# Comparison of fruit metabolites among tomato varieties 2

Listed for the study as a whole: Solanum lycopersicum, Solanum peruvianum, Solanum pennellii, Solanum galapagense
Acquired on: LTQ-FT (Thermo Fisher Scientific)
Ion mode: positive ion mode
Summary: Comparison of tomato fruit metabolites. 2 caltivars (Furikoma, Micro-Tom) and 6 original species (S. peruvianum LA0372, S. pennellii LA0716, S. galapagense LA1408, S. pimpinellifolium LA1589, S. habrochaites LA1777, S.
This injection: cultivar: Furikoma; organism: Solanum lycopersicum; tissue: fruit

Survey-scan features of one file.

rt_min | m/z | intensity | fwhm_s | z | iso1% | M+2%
48.41 | 730.542 | 9.2e3 | 15 | - | - | -
48.41 | 680.484 | 8.7e3 | 51 | - | - | -
48.41 | 811.402 | 8.0e3 | 34 | - | - | -
48.41 | 1139.617 | 7.5e3 | 64 | - | - | -
48.41 | 746.565 | 7.5e3 | 20 | - | - | -
48.41 | 379.043 | 5.8e3 | 6 | - | - | -
48.43 | 1271.738 | 1.8e4 | 79 | - | - | -
48.43 | 377.038 | 1.3e4 | 32 | - | - | -
48.43 | 872.583 | 9.5e3 | 25 | - | - | -
48.43 | 540.623 | 5.8e3 | 11 | - | - | -
48.43 | 810.939 | 5.0e3 | 21 | - | - | -
48.48 | 1103.711 | 1.2e4 | 37 | - | - | -
48.48 | 614.486 | 1.1e4 | 15 | - | - | -
48.48 | 1040.487 | 5.9e3 | 17 | - | - | -
48.51 | 610.214 | 5.5e3 | 6 | - | - | -
48.54 | 716.509 | 2.7e4 | 30 | - | - | -
48.54 | 381.037 | 2.1e4 | 47 | - | - | -
48.54 | 740.494 | 8.9e3 | 19 | - | - | -
48.54 | 380.041 | 6.2e3 | 43 | - | - | -
48.56 | 783.575 | 5.5e3 | 14 | - | - | -
48.56 | 541.274 | 5.4e3 | 20 | - | - | -
48.59 | 541.283 | 2.0e4 | 84 | - | - | -
48.64 | 308.001 | 2.2e4 | 37 | - | - | -
48.64 | 702.540 | 1.1e4 | 17 | - | - | -
48.64 | 1120.737 | 1.0e4 | 21 | - | - | -
48.64 | 610.297 | 9.8e3 | 32 | - | - | -
48.64 | 810.438 | 6.6e3 | 40 | - | - | -
48.64 | 810.951 | 4.3e3 | 9 | - | - | -
48.69 | 540.938 | 9.5e3 | 44 | - | - | -
48.72 | 1038.492 | 9.1e3 | 16 | - | - | -
48.72 | 609.312 | 6.3e3 | 51 | - | - | -
48.72 | 786.594 | 5.8e3 | 22 | - | - | -
48.74 | 898.635 | 9.8e3 | 29 | - | - | -
48.74 | 610.263 | 5.3e3 | 24 | - | - | -
48.74 | 716.568 | 4.4e3 | 14 | - | - | -
48.77 | 790.596 | 6.5e3 | 8 | - | - | -
48.80 | 1254.543 | 6.4e3 | 15 | - | - | -
48.82 | 380.043 | 7.4e3 | 34 | - | - | -
48.82 | 540.623 | 5.1e3 | 13 | - | - | -
48.82 | 380.040 | 3.7e3 | 11 | - | - | -
48.88 | 818.418 | 7.4e3 | 15 | 2 | 88 | -
48.88 | 553.264 | 6.7e3 | 21 | - | - | -
48.91 | 810.384 | 1.1e4 | 46 | - | - | -
48.91 | 786.610 | 8.4e3 | 25 | - | - | -
48.91 | 376.050 | 6.8e3 | 69 | - | - | -
48.93 | 381.037 | 2.3e4 | 11 | - | - | -
48.93 | 235.176 | 9.5e3 | 13 | - | - | -
48.93 | 759.592 | 7.5e3 | 8 | - | - | -
48.93 | 757.524 | 5.5e3 | 18 | - | - | -
48.99 | 614.487 | 1.6e4 | 15 | - | - | -
48.99 | 746.567 | 7.8e3 | 18 | - | - | -
49.02 | 716.508 | 1.7e4 | 8 | - | - | -
49.02 | 378.046 | 1.2e4 | 16 | - | - | -
49.02 | 756.588 | 5.1e3 | 31 | - | - | -
49.02 | 810.939 | 5.0e3 | 16 | - | - | -
49.04 | 540.958 | 4.7e3 | 16 | - | - | -
49.10 | 716.507 | 1.7e4 | 7 | - | - | -
49.13 | 377.038 | 1.1e4 | 75 | - | - | -
49.13 | 716.553 | 6.1e3 | 10 | - | - | -
49.13 | 761.585 | 5.9e3 | 13 | - | - | -
49.15 | 1366.868 | 8.7e3 | 13 | - | - | -
49.18 | 610.300 | 9.4e3 | 31 | - | - | -
49.21 | 716.509 | 1.4e4 | 32 | - | - | -
49.21 | 1159.760 | 1.3e4 | 38 | - | - | -
49.21 | 702.540 | 1.0e4 | 31 | - | - | -
49.21 | 663.456 | 6.3e3 | 22 | - | - | -
49.21 | 784.555 | 5.0e3 | 17 | - | - | -
49.21 | 1140.624 | 4.7e3 | 20 | - | - | -
49.24 | 309.994 | 4.2e3 | 10 | - | - | -
49.32 | 381.036 | 2.0e4 | 20 | - | - | -
49.32 | 1123.644 | 1.7e4 | 62 | - | - | -
49.32 | 249.206 | 1.3e4 | 76 | - | - | -
49.32 | 726.362 | 1.1e4 | 50 | - | - | -
49.32 | 1365.837 | 8.3e3 | 15 | - | - | -
49.32 | 469.348 | 6.9e3 | 60 | - | - | -
49.32 | 697.467 | 5.6e3 | 15 | - | - | -
49.32 | 738.478 | 3.9e3 | 15 | - | - | -
49.35 | 470.358 | 1.1e4 | 22 | - | - | -
49.35 | 1254.536 | 1.1e4 | 17 | - | - | -
49.35 | 818.918 | 1.0e4 | 13 | - | - | -
49.35 | 611.278 | 5.1e3 | 25 | - | - | -
49.37 | 658.512 | 1.4e4 | 35 | - | - | -
49.37 | 1132.746 | 9.3e3 | 30 | - | - | -
49.37 | 759.592 | 7.0e3 | 27 | - | - | -
49.37 | 810.886 | 6.9e3 | 18 | - | - | -
49.37 | 1119.692 | 6.3e3 | 33 | - | - | -
49.40 | 540.622 | 6.6e3 | 45 | - | - | -
49.40 | 1038.489 | 6.1e3 | 13 | - | - | -
49.43 | 381.036 | 2.6e4 | 76 | - | - | -
49.43 | 308.001 | 2.2e4 | 28 | - | - | -
49.43 | 936.666 | 1.3e4 | 67 | - | - | -
49.43 | 1255.539 | 8.9e3 | 20 | - | - | -
49.43 | 738.492 | 7.6e3 | 62 | - | - | -
49.43 | 380.041 | 5.8e3 | 28 | - | - | -
49.46 | 540.939 | 1.2e4 | 12 | - | - | -
49.46 | 741.467 | 5.3e3 | 12 | - | - | -
49.49 | 810.399 | 1.9e4 | 32 | - | - | -
49.49 | 757.581 | 9.0e3 | 24 | - | - | -
49.49 | 553.264 | 7.3e3 | 15 | - | - | -
49.54 | 249.206 | 1.0e4 | 12 | - | - | -
49.57 | 730.541 | 7.2e3 | 38 | - | - | -
49.60 | 309.998 | 2.4e4 | 22 | - | - | -
49.60 | 541.618 | 1.1e4 | 5 | - | - | -
49.60 | 937.669 | 6.9e3 | 12 | - | - | -
49.60 | 1126.698 | 6.0e3 | 10 | - | - | -
49.60 | 1133.747 | 4.4e3 | 13 | - | - | -
49.63 | 818.416 | 8.8e3 | 35 | - | - | -
49.63 | 790.562 | 8.3e3 | 12 | - | - | -
49.63 | 609.312 | 6.1e3 | 27 | - | - | -
49.65 | 1160.758 | 8.5e3 | 29 | - | - | -
49.74 | 1124.646 | 1.0e4 | 40 | - | - | -
49.74 | 811.402 | 8.9e3 | 35 | - | - | -
49.74 | 1140.619 | 8.1e3 | 8 | - | - | -
49.74 | 235.176 | 7.7e3 | 29 | - | - | -
49.74 | 376.023 | 7.5e3 | 77 | - | - | -
49.74 | 810.939 | 7.5e3 | 20 | - | - | -
49.77 | 382.030 | 1.5e4 | 8 | - | - | -
49.77 | 236.178 | 5.6e3 | 32 | - | - | -
49.80 | 438.380 | 1.4e4 | 17 | - | - | -
49.80 | 1123.719 | 7.7e3 | 19 | - | - | -
49.80 | 595.532 | 6.1e3 | 19 | - | - | -
49.82 | 1253.539 | 1.6e4 | 50 | 1 | 81 | -
49.82 | 1139.617 | 1.0e4 | 8 | - | - | -
49.82 | 1118.689 | 7.8e3 | 214 | - | - | -
49.82 | 810.885 | 7.7e3 | 15 | - | - | -
49.82 | 919.637 | 7.0e3 | 14 | - | - | -
49.82 | 811.446 | 4.0e3 | 12 | - | - | -
49.85 | 309.998 | 2.1e4 | 37 | - | - | -
49.85 | 570.459 | 1.9e4 | 35 | - | - | -
49.85 | 470.358 | 9.8e3 | 22 | - | - | -
49.88 | 758.555 | 3.2e4 | 89 | - | - | -
49.88 | 711.500 | 1.2e4 | 80 | - | - | -
49.88 | 798.613 | 7.0e3 | 20 | - | - | -
49.91 | 1132.746 | 1.1e4 | 24 | - | - | -
49.91 | 311.995 | 8.1e3 | 49 | - | - | -
49.91 | 781.586 | 4.1e3 | 17 | - | - | -
49.94 | 541.283 | 2.5e4 | 87 | - | - | -
49.94 | 249.206 | 1.3e4 | 20 | - | - | -
49.94 | 757.584 | 1.2e4 | 40 | - | - | -
49.94 | 553.596 | 7.4e3 | 10 | - | - | -
49.96 | 379.030 | 4.4e3 | 14 | - | - | -
50.02 | 382.030 | 1.5e4 | 28 | - | - | -
50.02 | 394.354 | 9.8e3 | 20 | - | - | -
50.05 | 757.588 | 8.2e3 | 10 | - | - | -
50.08 | 526.432 | 1.7e4 | 29 | - | - | -
50.08 | 379.035 | 1.3e4 | 169 | - | - | -
50.08 | 1120.736 | 8.8e3 | 30 | - | - | -
50.08 | 379.043 | 5.0e3 | 20 | - | - | -
50.10 | 810.940 | 5.9e3 | 13 | - | - | -
50.13 | 611.278 | 4.8e3 | 27 | - | - | -
50.13 | 540.957 | 4.8e3 | 15 | - | - | -
50.19 | 376.050 | 6.0e3 | 52 | - | - | -
50.22 | 610.275 | 3.0e4 | 121 | - | - | -
50.22 | 810.399 | 2.1e4 | 65 | 1 | 53 | -
50.22 | 610.296 | 1.4e4 | 40 | - | - | -
50.22 | 999.566 | 1.2e4 | 17 | - | - | -
50.22 | 790.562 | 1.1e4 | 47 | - | - | -
50.22 | 1495.777 | 1.0e4 | 17 | - | - | -
50.22 | 1103.709 | 1.0e4 | 114 | - | - | -
50.22 | 786.605 | 8.0e3 | 24 | - | - | -
50.22 | 469.348 | 7.7e3 | 106 | - | - | -
50.22 | 607.254 | 6.4e3 | 45 | - | - | -
50.22 | 610.305 | 6.1e3 | 59 | - | - | -
50.27 | 1123.643 | 1.5e4 | 42 | - | - | -
50.27 | 1132.744 | 1.4e4 | 15 | - | - | -
50.27 | 470.358 | 1.1e4 | 25 | - | - | -
50.27 | 1123.720 | 8.2e3 | 17 | - | - | -
50.27 | 1101.663 | 8.1e3 | 109 | - | - | -
50.27 | 716.510 | 6.4e3 | 19 | - | - | -
50.30 | 311.995 | 1.0e4 | 20 | - | - | -
50.30 | 810.437 | 9.0e3 | 39 | - | - | -
50.30 | 783.556 | 8.9e3 | 22 | - | - | -
50.30 | 394.319 | 8.6e3 | 15 | - | - | -
50.33 | 308.001 | 2.7e4 | 23 | - | - | -
50.33 | 309.998 | 2.0e4 | 24 | - | - | -
50.33 | 482.407 | 1.4e4 | 27 | - | - | -
50.33 | 1159.758 | 1.3e4 | 20 | 1 | 79 | -
50.33 | 1126.691 | 4.1e3 | 20 | - | - | -
50.35 | 756.541 | 1.6e4 | 34 | - | - | -
50.35 | 818.417 | 1.0e4 | 12 | - | - | -
50.38 | 380.043 | 8.9e3 | 39 | - | - | -
50.52 | 872.581 | 1.2e4 | 55 | - | - | -
50.52 | 553.264 | 7.5e3 | 14 | - | - | -
50.52 | 609.240 | 7.1e3 | 77 | - | - | -
50.55 | 697.485 | 2.9e4 | 215 | - | - | -
50.55 | 308.001 | 1.8e4 | 12 | - | - | -
50.55 | 379.044 | 5.9e3 | 12 | - | - | -
50.55 | 759.593 | 3.8e3 | 13 | - | - | -
50.58 | 378.125 | 4.5e3 | 19 | - | - | -
50.61 | 382.030 | 1.5e4 | 22 | - | - | -
50.61 | 1253.538 | 1.4e4 | 15 | - | - | -
50.61 | 1366.849 | 1.2e4 | 12 | - | - | -
50.61 | 757.544 | 8.4e3 | 15 | - | - | -
50.61 | 380.042 | 6.3e3 | 28 | - | - | -
50.64 | 308.001 | 2.3e4 | 13 | - | - | -
50.64 | 810.900 | 1.7e4 | 107 | - | - | -
50.66 | 759.558 | 1.1e4 | 54 | - | - | -
50.66 | 1495.770 | 9.0e3 | 17 | - | - | -
50.66 | 1133.751 | 7.7e3 | 18 | - | - | -
50.69 | 381.036 | 2.2e4 | 27 | - | - | -
